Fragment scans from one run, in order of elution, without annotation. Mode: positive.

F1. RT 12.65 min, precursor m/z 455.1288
415.185:100|453.517:54|452.514:40|172.117:33|416.187:21|417.191:19|455.126:17|408.253:16|255.986:16|417.274:15|302.806:14|264.270:14|395.159:14|323.297:14

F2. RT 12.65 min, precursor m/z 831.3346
439.133:100|441.131:43|440.136:34|172.115:32|184.074:16|140.145:13|447.351:11|116.051:9|383.067:7|455.128:6|384.056:5|649.500:5|285.030:5|457.129:5

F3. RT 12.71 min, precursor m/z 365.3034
365.302:100|159.116:19|145.101:11|133.101:10|171.110:9|184.075:7|185.131:7|247.242:7|157.100:7|173.132:7|213.160:6|264.271:5|149.137:5|265.276:5

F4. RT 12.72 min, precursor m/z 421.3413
421.339:100|400.085:12|382.078:8|318.008:5|172.112:5|254.246:4|300.002:4|204.081:3|116.051:3|282.281:3|310.310:3|234.055:3|419.327:2|419.295:2

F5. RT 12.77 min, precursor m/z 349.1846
349.184:100|264.267:63|184.073:51|265.277:12|147.115:7|212.190:7|343.292:7|109.075:7|124.999:7|239.242:6|121.111:6|346.225:6|263.817:5|307.269:5

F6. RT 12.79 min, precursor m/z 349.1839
349.183:100|184.072:99|264.269:63|125.001:13|305.252:9|269.126:8|324.318:8|222.221:8|95.090:7|265.271:7|224.162:7|274.276:7|331.239:7|185.079:7

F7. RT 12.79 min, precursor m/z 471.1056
471.102:100|116.052:27|172.113:20|128.142:16|134.996:15|468.359:15|200.950:14|469.365:14|144.082:14|468.458:14|469.447:14|251.042:13|119.089:13|286.051:13

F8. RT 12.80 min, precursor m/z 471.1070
471.104:100|172.113:54|200.954:21|116.055:20|468.468:19|173.120:12|147.086:11|174.116:11|321.328:11|450.278:11|185.134:10|140.146:10|143.001:10|468.429:10

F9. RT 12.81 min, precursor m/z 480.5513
480.548:100|478.336:21|478.438:20|439.132:11|441.215:10|446.212:9|359.290:9|93.071:9|257.989:9|173.112:9|264.270:9|378.298:8|461.307:8|159.065:7

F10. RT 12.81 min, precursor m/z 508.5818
508.580:100|104.032:16|216.189:12|210.113:9|205.090:9|506.473:9|488.309:9|214.160:8|479.819:8|356.913:8|270.319:8|473.263:8|491.538:8|465.206:8

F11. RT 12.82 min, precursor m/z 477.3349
477.331:100|439.137:21|475.319:18|474.415:15|475.096:12|158.965:11|135.003:10|131.074:9|210.968:9|341.095:9|270.328:9|414.294:8|270.973:8|323.261:8

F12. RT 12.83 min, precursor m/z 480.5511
480.548:100|478.434:24|478.338:21|439.133:20|477.328:14|172.123:10|439.313:9|477.080:9|136.118:9|465.356:8|478.220:8|151.132:8|462.283:8|97.100:8

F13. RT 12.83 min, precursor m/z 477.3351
477.331:100|475.322:31|439.135:15|475.109:12|305.165:11|275.939:10|149.064:10|239.108:10|226.162:10|256.304:10|270.980:10|475.482:9|285.146:9|411.867:9

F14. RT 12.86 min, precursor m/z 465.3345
465.334:100|226.947:13|403.318:13|463.317:13|107.089:9|378.287:9|425.296:8|270.975:8|103.052:7|269.230:7|167.108:7|242.282:7|379.294:7|462.398:7

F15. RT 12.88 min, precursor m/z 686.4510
686.448:100|378.326:9|619.528:9|184.073:8|677.430:7|385.230:5|617.541:5|667.738:5|684.476:5|549.531:5|158.962:5|542.467:5|226.952:5|442.876:5

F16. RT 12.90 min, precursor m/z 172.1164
116.051:100|156.991:53|172.120:50|163.872:46|156.172:32

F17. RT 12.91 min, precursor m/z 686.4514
686.447:100|184.073:36|684.631:8|228.091:6|680.038:6|684.414:6|620.516:6|479.435:6|569.623:6|400.131:6|484.175:6|423.316:5|454.320:5|557.359:5

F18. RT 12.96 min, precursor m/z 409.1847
172.117:100|204.090:26|116.053:16|173.120:11|206.085:4|205.091:4|336.325:2|369.277:2|148.028:2|117.060:2|174.117:2

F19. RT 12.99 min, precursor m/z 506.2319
506.230:100|172.991:26|504.445:21|504.358:9|116.053:9|302.138:8|248.200:7|106.955:7|437.244:6|203.063:6|334.109:6|224.138:6|176.036:5|238.118:5

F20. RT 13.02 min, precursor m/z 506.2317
506.231:100|504.440:53|172.117:46|503.447:19|116.057:19|172.992:16|503.420:15|504.535:15|464.356:15|504.311:13|226.187:12|173.149:12|463.359:11|109.100:11

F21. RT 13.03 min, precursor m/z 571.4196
571.417:100|569.418:8|568.488:7|569.467:6|569.865:6|529.373:5|149.118:5|187.026:5|311.245:5|173.081:5|265.958:5|119.085:5|368.320:5|342.147:5

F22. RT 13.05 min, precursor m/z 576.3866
576.384:100|537.305:68|538.317:36|574.536:17|533.369:16|573.479:16|136.107:16|537.398:15|574.448:13|539.310:13|574.854:13|336.331:12|163.149:12|287.311:11

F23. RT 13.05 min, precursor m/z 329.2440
329.241:100|286.283:20|119.095:9|104.081:8|173.130:8|287.280:8|268.275:8|154.131:7|286.316:7|265.264:7|271.245:7|211.035:7|327.350:7|249.261:7

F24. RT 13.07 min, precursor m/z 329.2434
329.242:100|286.281:12|125.141:12|201.164:12|217.188:11|261.129:10|193.100:10|285.287:10|244.860:9|311.273:9|327.224:9|121.102:9|286.314:9|287.288:9

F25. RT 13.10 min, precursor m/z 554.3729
554.369:100|551.629:29|552.629:26|158.960:11|552.455:11|135.119:10|551.519:10|552.538:9|150.133:9|343.112:9|421.880:9|311.340:9|319.220:8|350.074:8

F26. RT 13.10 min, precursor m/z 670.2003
466.110:100|468.106:70|467.112:48|464.107:35|116.052:31|172.115:27|469.104:21|128.143:15|670.196:11|465.109:10|668.207:9|281.040:9|217.112:8|150.124:7

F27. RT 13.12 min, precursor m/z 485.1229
485.118:100|150.128:32|186.130:23|172.113:22|483.363:21|482.471:16|218.098:15|149.132:11|296.330:10|300.042:10|381.312:10|151.132:9|445.304:9|482.524:9

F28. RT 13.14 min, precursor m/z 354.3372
354.336:100|184.074:17|264.272:15|352.354:10|124.999:9|331.302:5|343.280:4|95.086:4|158.967:3|129.074:3|142.937:3|226.947:3|216.918:3|265.269:3

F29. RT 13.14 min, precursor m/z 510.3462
508.579:100|510.344:67|471.104:8|508.481:8|218.913:5|226.953:5|326.213:5|441.337:5|279.994:4|194.011:4|244.847:4|507.341:4|283.254:4|341.194:4

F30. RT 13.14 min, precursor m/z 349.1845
349.182:100|184.072:15|287.227:5|264.268:5|302.308:4|347.299:4|268.258:4|310.210:4|347.163:3|211.145:3|124.996:3|236.925:3|304.262:3|307.182:3

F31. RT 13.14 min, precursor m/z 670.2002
466.111:100|468.107:52|670.200:35|464.110:24|467.110:21|465.109:15|668.187:14|116.050:11|226.950:11|128.143:10|469.105:10|470.110:10|173.121:9|217.105:8

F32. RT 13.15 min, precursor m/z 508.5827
508.579:100|506.468:15|172.117:14|471.103:13|465.342:10|506.564:9|287.173:7|257.309:7|185.074:6|270.312:6|174.114:6|436.973:6|90.975:6|447.322:6

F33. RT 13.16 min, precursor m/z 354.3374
354.335:100|184.072:29|264.269:22|352.364:8|265.274:7|124.995:6|313.248:4|343.326:4|104.058:4|339.168:4|336.246:4|185.088:4|216.921:4|221.230:4

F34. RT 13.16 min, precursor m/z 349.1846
349.183:100|184.074:16|264.265:6|347.274:5|124.996:5|94.064:4|150.128:4|216.912:4|149.130:4|96.083:4|347.341:3|215.969:3|347.168:3|347.212:3

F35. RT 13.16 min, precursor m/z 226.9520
198.124:100|58.917:92|111.119:87|177.979:86|158.965:84|142.987:81|143.173:78|143.956:75|145.951:73|145.084:72|149.135:70|168.069:62|161.972:59|184.207:59

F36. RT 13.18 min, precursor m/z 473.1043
471.103:100|473.102:66|172.114:28|471.466:7|116.052:6|296.043:6|128.144:6|174.112:6|471.363:6|130.032:6|336.926:5|173.120:5|268.030:5|299.181:5

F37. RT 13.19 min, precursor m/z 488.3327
488.328:100|167.995:25|486.527:17|226.951:16|397.369:14|353.938:14|365.324:14|281.024:13|423.373:13|485.468:13|156.134:13|465.358:13|448.405:12|217.106:12

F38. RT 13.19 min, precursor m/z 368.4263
368.425:100|352.357:11|328.723:5|362.246:5|366.207:5|155.178:5|287.274:4|251.087:4|346.078:4|96.077:4|133.100:4|337.890:4|176.060:4|225.257:4

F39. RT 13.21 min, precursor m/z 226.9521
158.966:100|184.203:89|165.128:65|128.146:63|224.147:58|124.123:55|185.109:46|225.134:45|225.209:45|225.090:43|126.035:34

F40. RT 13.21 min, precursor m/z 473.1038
473.104:100|471.103:92|172.116:27|116.054:21|286.032:15|173.113:12|310.309:9|395.160:9|200.952:8|128.146:8|245.118:7|311.308:7|269.191:7|470.539:7

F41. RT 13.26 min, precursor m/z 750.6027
413.266:100|414.268:31|301.142:14|685.426:7|415.266:6|413.331:6|189.015:6|158.965:4|120.968:3|150.130:3|612.545:3|746.481:3|302.141:2|431.292:2

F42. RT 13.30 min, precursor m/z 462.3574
462.356:100|460.359:2|166.082:2|125.105:2|120.986:1|393.212:1|359.311:1|247.927:1|167.089:1|234.231:1|135.121:1|292.200:1|388.081:1|278.279:1

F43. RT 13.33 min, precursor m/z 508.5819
508.580:100|506.476:15|270.316:8|284.340:6|150.150:5|492.567:4|505.345:4|111.117:4|216.923:3|199.117:3|206.106:3|506.708:3|90.971:3|227.184:3

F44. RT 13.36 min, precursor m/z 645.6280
334.309:100|335.317:25|312.325:24|173.079:21|150.126:18|430.913:17|643.540:17|400.306:13|473.098:13|340.363:13|608.425:12|196.163:12|511.914:12|642.550:12

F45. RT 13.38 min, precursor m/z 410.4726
410.470:100|408.372:19|216.918:17|170.998:14|199.143:13|237.075:12|216.183:12|240.266:11|167.995:11|264.270:11|267.213:11|281.208:10|408.289:10|254.276:10

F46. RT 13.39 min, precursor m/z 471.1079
471.105:100|172.115:41|128.143:23|116.052:16|468.540:15|429.131:14|427.137:11|469.379:8|430.132:8|469.540:8|200.957:6|129.148:5|468.459:5|286.045:5

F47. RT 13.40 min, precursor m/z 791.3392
471.106:100|473.103:53|472.108:19|172.115:17|474.104:8|475.102:3|286.035:3|128.143:3|116.053:3|173.118:3|288.034:2

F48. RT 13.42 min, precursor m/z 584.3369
584.333:100|282.278:37|156.139:30|455.183:23|268.078:16|538.517:15|300.291:13|456.188:13|150.128:13|172.114:11|539.518:11|395.216:11|116.053:10|582.408:8

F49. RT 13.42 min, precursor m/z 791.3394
471.104:100|473.100:52|172.116:31|472.108:27|474.105:20|475.100:7|630.199:7|725.554:7|173.117:6|116.054:6|286.033:6|542.485:6|726.555:5|146.983:5

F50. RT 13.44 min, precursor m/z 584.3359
282.278:100|300.288:49|150.127:47|584.333:46|538.518:44|283.283:38|539.521:25|156.139:12|310.313:12|151.130:11|582.583:10|582.480:9|455.197:9|582.808:9

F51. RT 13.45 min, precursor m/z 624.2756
622.028:100|540.006:22|477.987:13|558.016:9|373.961:8|621.505:8|289.944:7|455.988:7|415.976:7|413.975:5|393.969:5|560.492:5|150.129:5|475.994:5

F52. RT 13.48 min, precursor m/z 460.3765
460.380:100|418.406:45|226.948:29|419.402:28|158.970:24|457.371:22|458.483:22|138.134:22|328.225:20|443.331:20|422.305:19|269.230:19|195.052:19|256.904:19

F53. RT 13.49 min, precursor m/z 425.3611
425.360:100|382.144:4|310.841:3|423.226:3|367.305:3|283.207:3|229.184:3|423.282:3|288.960:3|423.402:3|210.131:3|174.114:3|230.097:3|407.373:3

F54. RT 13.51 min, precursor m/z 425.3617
425.359:100|172.117:17|383.161:9|382.150:9|270.024:8|288.031:8|174.123:7|340.276:6|116.053:6|340.963:6|289.038:6|226.951:6|204.093:5|407.333:5

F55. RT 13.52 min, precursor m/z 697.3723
172.115:100|697.365:86|560.503:19|217.104:16|561.499:16|150.128:16|116.053:14|627.379:10|657.012:10|174.113:10|553.250:10|638.452:9|196.110:9|471.100:9

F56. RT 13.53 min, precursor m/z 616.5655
616.563:100|150.128:11|136.112:6|310.310:6|613.460:5|173.079:4|199.131:4|614.473:4|614.653:3|217.144:3|613.512:3|433.897:3|593.474:3|129.047:3

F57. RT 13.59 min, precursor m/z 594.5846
173.078:100|310.308:54|174.083:28|592.574:25|329.324:16|311.309:15|150.129:14|576.369:12|554.437:12|296.053:12|312.317:11|594.585:11|556.457:10|592.689:10

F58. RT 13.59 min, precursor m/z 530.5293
530.524:100|226.948:25|528.347:23|158.960:22|528.452:20|135.011:14|163.053:13|176.988:13|465.288:13|528.379:13|243.936:13|439.123:12|397.940:12|392.764:11

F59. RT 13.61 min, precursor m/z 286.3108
286.307:100|133.089:12|159.095:12|158.967:11|268.294:9|160.123:8|200.107:8|218.939:8|268.261:8|274.151:7|240.143:7|284.337:6|220.870:6|171.143:6

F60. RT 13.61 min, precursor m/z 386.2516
304.171:100|386.249:58|305.177:10|304.290:8|313.179:8|233.181:7|263.255:7|384.225:7|240.970:7|224.883:7|190.040:6|306.861:6|217.939:6|306.168:6

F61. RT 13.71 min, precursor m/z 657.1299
657.133:100|603.534:73|390.113:47|339.290:43|150.128:41|604.535:37|486.006:36|484.005:28|340.288:24|173.078:22|172.119:22|605.542:21|117.056:17|151.132:17

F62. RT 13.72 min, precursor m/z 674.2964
674.295:100|314.069:42|282.096:23|156.137:15|172.118:14|150.126:12|210.092:9|670.951:9|315.068:9|151.130:8|184.072:8|470.216:7|316.064:7|672.557:7

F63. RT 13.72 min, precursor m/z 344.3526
344.352:100|256.261:42|226.253:30|301.212:16|254.247:14|109.106:12|227.254:12|228.191:12|297.130:12|107.968:12|342.180:12|274.273:11|188.100:11|216.921:10

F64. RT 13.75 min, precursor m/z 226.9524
106.062:100|124.117:92|172.040:91|95.083:88|172.087:83|185.101:83|182.960:81|145.106:80|183.111:75|211.125:73|158.960:64|225.105:61|184.206:59|90.977:58

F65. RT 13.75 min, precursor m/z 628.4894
560.503:100|561.502:42|150.127:15|562.513:12|626.559:6|563.510:5|339.198:4|206.106:4|294.945:3|173.079:3|267.181:3|134.094:3|150.096:3|560.594:3

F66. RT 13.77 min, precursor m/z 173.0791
173.079:100|135.107:10|132.083:5|134.106:5|144.080:5|145.079:4|148.975:3|146.052:2

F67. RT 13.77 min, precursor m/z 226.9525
158.963:100|126.967:83|178.118:81|145.963:79|159.942:79|167.181:77|195.116:76|225.206:74|225.153:73|90.979:71|210.128:71|211.122:71|114.956:67|116.908:54

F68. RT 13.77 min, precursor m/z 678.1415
678.144:100|206.009:54|379.151:54|237.984:27|676.492:21|676.287:20|676.555:19|173.028:18|207.013:18|675.305:17|226.217:17|270.974:16|675.490:15|504.994:15

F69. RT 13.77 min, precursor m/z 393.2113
393.209:100|391.190:16|158.965:10|226.944:9|95.081:9|314.152:8|391.275:8|209.123:7|348.211:7|258.914:7|351.159:7|337.181:6

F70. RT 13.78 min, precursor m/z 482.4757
240.231:100|441.297:94|482.474:78|480.512:49|480.410:40|442.304:39|479.409:36|480.548:31|480.447:27|242.248:21|296.298:19|256.263:16|212.235:16|443.329:16

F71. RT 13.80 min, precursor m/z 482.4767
240.231:100|482.472:60|242.246:34|480.515:29|241.238:20|441.301:19|479.402:14|480.449:13|212.198:12|252.233:11|212.234:10|270.285:9|268.266:9|443.327:7

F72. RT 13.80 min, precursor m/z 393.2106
393.211:100|391.183:14|149.028:13|173.076:12|391.209:12|141.125:11|150.023:11|210.989:10|216.183:10|391.288:9|246.192:9|325.197:8|354.973:8|391.252:8

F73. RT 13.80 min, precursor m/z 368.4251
368.424:100|285.298:17|284.291:14|366.363:10|330.168:9|200.200:8|324.332:8|353.231:7|216.919:7|232.908:7|351.192:6|366.145:6|267.122:6|132.983:5

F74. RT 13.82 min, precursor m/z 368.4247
368.423:100|366.373:16|132.997:13|172.171:12|366.159:11|327.228:10|217.115:10|107.966:10|366.229:10|284.300:9|366.280:9|167.907:9|165.981:8|150.128:8

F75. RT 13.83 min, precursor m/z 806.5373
738.551:100|739.552:55|217.110:21|150.126:17|740.554:17|184.075:16|151.132:12|803.576:12|320.869:11|290.240:10|402.935:10|210.099:9|226.950:9|149.135:8

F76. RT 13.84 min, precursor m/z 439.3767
439.376:100|437.235:15|437.358:6|216.919:4|393.989:3|235.057:3|298.263:3|158.965:3|116.049:3|168.000:3|227.179:3|174.140:3|423.354:3|437.302:3

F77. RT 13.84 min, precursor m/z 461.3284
195.059:100|177.048:73|311.294:14|196.062:13|443.307:10|178.051:10|136.024:8|167.994:8|150.038:8|226.950:6|197.057:5|419.329:4|179.043:4|109.012:3

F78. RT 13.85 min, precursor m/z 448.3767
448.379:100|446.247:28|446.434:24|445.326:14|445.382:14|150.128:13|107.966:13|158.973:13|226.961:13|406.209:12|408.330:12|446.330:12|213.145:11|165.922:11

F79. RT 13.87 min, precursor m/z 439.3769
439.374:100|437.233:22|380.343:13|437.356:12|131.088:11|160.116:10|135.119:10|293.180:9|243.942:9|300.294:9|401.020:9|179.179:8|268.020:8|436.383:8

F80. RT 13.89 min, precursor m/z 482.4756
240.232:100|310.310:44|311.313:42|482.474:42|242.247:30|241.235:21|312.318:17|480.546:14|479.297:7|243.252:6|252.234:6|480.454:6|313.318:5|268.264:5

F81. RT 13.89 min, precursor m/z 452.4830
452.482:100|450.408:22|256.260:15|228.230:14|450.376:12|450.396:12|346.286:9|257.266:8|216.921:8|240.273:8|450.823:8|450.313:7|200.196:7|384.077:7

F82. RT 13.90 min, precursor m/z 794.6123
794.615:100|172.113:25|226.950:22|508.538:19|725.551:18|203.046:16|725.583:16|158.964:15|283.261:15|466.963:14|262.136:14|751.508:13|791.734:13|161.132:13

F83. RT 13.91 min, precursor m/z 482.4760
240.232:100|482.474:29|242.248:28|311.313:21|310.308:17|480.458:11|212.237:10|241.235:10|254.249:8|480.296:6|243.252:6|480.552:6|480.357:5|441.306:4

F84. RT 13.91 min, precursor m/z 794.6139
794.610:100|217.103:17|508.544:17|150.127:15|227.959:13|204.040:12|504.078:10|509.252:10|737.520:10|737.666:10|116.055:10|354.317:10|130.066:9|130.164:9

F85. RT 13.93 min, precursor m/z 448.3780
448.376:100|446.348:17|228.227:17|226.954:14|406.169:13|428.784:13|408.185:12|406.377:12|226.822:11|243.951:11|337.865:11|339.233:11|126.038:10|168.000:10

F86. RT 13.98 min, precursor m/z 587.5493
587.547:100|150.129:18|135.001:16|284.300:13|585.463:13|151.127:13|585.526:13|135.117:9|549.408:8|585.389:8|578.449:8|352.892:7|513.389:7|566.469:7

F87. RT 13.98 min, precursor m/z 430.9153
226.949:100|158.963:26|429.316:24|109.096:20|429.228:13|388.187:12|362.922:12|150.125:12|177.052:12|373.372:12|394.348:10|428.421:10|429.402:10|169.989:9

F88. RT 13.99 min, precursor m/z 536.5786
264.267:100|536.583:63|534.505:50|520.505:47|282.278:44|150.127:21|284.289:18|492.555:17|283.281:17|493.567:15|173.075:15|173.125:15|362.345:15|521.507:14

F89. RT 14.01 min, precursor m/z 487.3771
282.280:100|172.114:89|226.947:60|485.378:59|156.139:56|444.328:53|443.291:45|484.398:45|199.103:41|423.365:38|446.352:37|447.343:34|283.266:33|485.872:33

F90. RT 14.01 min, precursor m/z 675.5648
675.564:100|673.525:33|150.124:29|367.264:21|394.291:20|345.243:18|100.074:16|673.630:16|172.117:15|322.278:15|133.984:14|265.962:14|395.313:14|129.989:14

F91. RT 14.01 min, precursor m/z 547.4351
547.433:100|150.126:32|545.486:30|545.529:29|298.353:22|545.360:22|544.486:19|508.547:19|544.430:15|487.416:14|503.761:14|488.499:13|544.346:13|410.848:13

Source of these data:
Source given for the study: mixed oral bacterial isolates
Instrument: maXis
Run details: material: biofilm extract
Dataset: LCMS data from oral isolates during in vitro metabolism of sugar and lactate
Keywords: oral bacteria
